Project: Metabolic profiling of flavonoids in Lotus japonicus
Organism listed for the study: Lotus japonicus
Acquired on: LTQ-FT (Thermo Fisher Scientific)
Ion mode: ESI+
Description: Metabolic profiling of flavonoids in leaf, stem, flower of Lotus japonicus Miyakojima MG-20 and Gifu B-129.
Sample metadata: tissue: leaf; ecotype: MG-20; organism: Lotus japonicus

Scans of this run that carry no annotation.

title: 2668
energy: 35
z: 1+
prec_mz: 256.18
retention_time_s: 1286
mass_to_charge: [239.11]
intensity: [100]

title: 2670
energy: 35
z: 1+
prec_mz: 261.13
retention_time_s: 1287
mass_to_charge: [261.09, 98.11, 243.14, 242.18, 99.09, 140.13, 244.12, 218.97, 219.91, 241.09, 221.24]
intensity: [100, 89, 36, 21, 8, 7, 6, 5, 4, 4, 3]

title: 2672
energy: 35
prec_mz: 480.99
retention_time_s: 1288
mass_to_charge: [440.02, 438.04, 440.99, 457.44, 439.15, 455.62]
intensity: [100, 32, 16, 16, 16, 5]

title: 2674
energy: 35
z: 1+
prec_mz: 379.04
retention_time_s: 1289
mass_to_charge: [309.97, 311.98, 311.11]
intensity: [100, 25, 15]

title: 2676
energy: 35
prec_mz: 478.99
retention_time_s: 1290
mass_to_charge: [437.99, 439.03, 455.67, 455.05]
intensity: [100, 17, 12, 3]

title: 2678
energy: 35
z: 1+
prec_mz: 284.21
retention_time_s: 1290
mass_to_charge: [239.13, 240.08]
intensity: [100, 11]

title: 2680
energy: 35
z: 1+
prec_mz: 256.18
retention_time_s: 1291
mass_to_charge: [239.09, 240.07]
intensity: [100, 3]

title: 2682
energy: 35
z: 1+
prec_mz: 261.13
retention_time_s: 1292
mass_to_charge: [261.19, 98.00, 243.08, 242.11, 140.15, 220.91, 240.66, 243.86, 119.26]
intensity: [100, 81, 43, 25, 7, 6, 5, 4, 3]

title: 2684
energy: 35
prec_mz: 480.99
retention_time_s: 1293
mass_to_charge: [439.93, 441.03, 438.01, 438.96, 457.58, 456.75]
intensity: [100, 16, 14, 11, 11, 4]

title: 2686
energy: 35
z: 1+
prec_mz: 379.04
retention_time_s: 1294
mass_to_charge: [309.93, 311.94, 310.98]
intensity: [100, 29, 14]

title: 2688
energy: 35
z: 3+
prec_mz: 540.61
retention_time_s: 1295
mass_to_charge: [736.96, 736.29, 491.38, 509.91, 525.64, 680.46, 582.77, 497.71, 679.83, 737.94, 456.12, 626.37, 481.97, 524.81]
intensity: [100, 97, 33, 17, 8, 7, 6, 6, 5, 5, 4, 3, 3, 3]

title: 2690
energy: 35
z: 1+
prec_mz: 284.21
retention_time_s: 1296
mass_to_charge: [239.14, 240.15]
intensity: [100, 11]

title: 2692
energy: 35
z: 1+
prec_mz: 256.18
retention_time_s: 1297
mass_to_charge: [239.13, 240.27]
intensity: [100, 4]

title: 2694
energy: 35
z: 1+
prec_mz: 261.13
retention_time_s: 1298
mass_to_charge: [261.14, 98.07, 242.13, 243.07, 214.00, 140.07, 246.30, 225.85, 122.05, 98.96, 100.95, 217.14, 215.19]
intensity: [100, 76, 18, 10, 7, 6, 5, 4, 3, 3, 3, 3, 3]

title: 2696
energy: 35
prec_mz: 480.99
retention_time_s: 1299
mass_to_charge: [439.96, 437.99, 439.25, 441.01, 457.69, 456.89, 455.59]
intensity: [100, 33, 23, 18, 13, 6, 5]

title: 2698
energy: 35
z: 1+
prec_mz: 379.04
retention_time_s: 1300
mass_to_charge: [309.92, 311.95, 310.92]
intensity: [100, 31, 14]

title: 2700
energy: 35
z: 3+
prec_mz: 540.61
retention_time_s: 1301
mass_to_charge: [736.34, 737.02, 491.39, 509.77, 525.58, 680.03, 497.96, 582.71, 583.41]
intensity: [100, 88, 25, 18, 11, 6, 5, 5, 4]

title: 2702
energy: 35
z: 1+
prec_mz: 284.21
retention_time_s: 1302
mass_to_charge: [239.10, 240.08]
intensity: [100, 12]

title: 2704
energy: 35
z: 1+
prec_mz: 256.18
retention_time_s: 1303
mass_to_charge: [239.16]
intensity: [100]

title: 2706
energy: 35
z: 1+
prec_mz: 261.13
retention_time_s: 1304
mass_to_charge: [261.17, 98.07, 242.23, 99.09, 243.22, 219.02, 217.29, 162.36, 220.10, 215.17, 233.52, 122.06, 140.12, 221.13, 244.26]
intensity: [100, 75, 17, 9, 9, 6, 5, 4, 4, 4, 3, 3, 3, 2, 2]

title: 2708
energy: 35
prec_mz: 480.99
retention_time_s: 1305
mass_to_charge: [440.00, 437.98, 439.22, 441.01, 457.55, 455.68, 456.66]
intensity: [100, 28, 21, 17, 15, 5, 3]

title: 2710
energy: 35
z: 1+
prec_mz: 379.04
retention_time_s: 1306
mass_to_charge: [309.98, 311.96, 310.97]
intensity: [100, 32, 11]

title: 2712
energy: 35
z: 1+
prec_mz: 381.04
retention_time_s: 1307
mass_to_charge: [311.96, 312.99, 314.00]
intensity: [100, 14, 10]

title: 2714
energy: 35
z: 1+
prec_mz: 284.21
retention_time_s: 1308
mass_to_charge: [239.08, 240.12]
intensity: [100, 11]

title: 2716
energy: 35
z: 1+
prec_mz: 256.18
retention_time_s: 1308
mass_to_charge: [239.16, 240.27]
intensity: [100, 4]

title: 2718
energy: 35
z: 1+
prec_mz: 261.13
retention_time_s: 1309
mass_to_charge: [261.14, 98.04, 242.16, 243.15, 140.06, 219.07, 204.15, 239.19, 241.45]
intensity: [100, 93, 32, 13, 5, 4, 4, 3, 3]

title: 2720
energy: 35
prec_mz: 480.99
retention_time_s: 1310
mass_to_charge: [439.92, 440.92, 438.94, 437.93, 457.64, 319.12, 456.27, 457.01]
intensity: [100, 20, 16, 14, 13, 8, 5, 4]

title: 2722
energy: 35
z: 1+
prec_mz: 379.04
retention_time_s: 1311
mass_to_charge: [309.93, 311.93, 310.93]
intensity: [100, 29, 14]

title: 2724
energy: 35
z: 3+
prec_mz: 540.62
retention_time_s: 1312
mass_to_charge: [736.98, 736.25, 491.41, 509.68, 525.67, 680.04, 582.83, 497.72, 498.45]
intensity: [100, 98, 30, 17, 14, 7, 7, 4, 4]

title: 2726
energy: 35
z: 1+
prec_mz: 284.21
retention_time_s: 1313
mass_to_charge: [239.11, 240.09]
intensity: [100, 12]
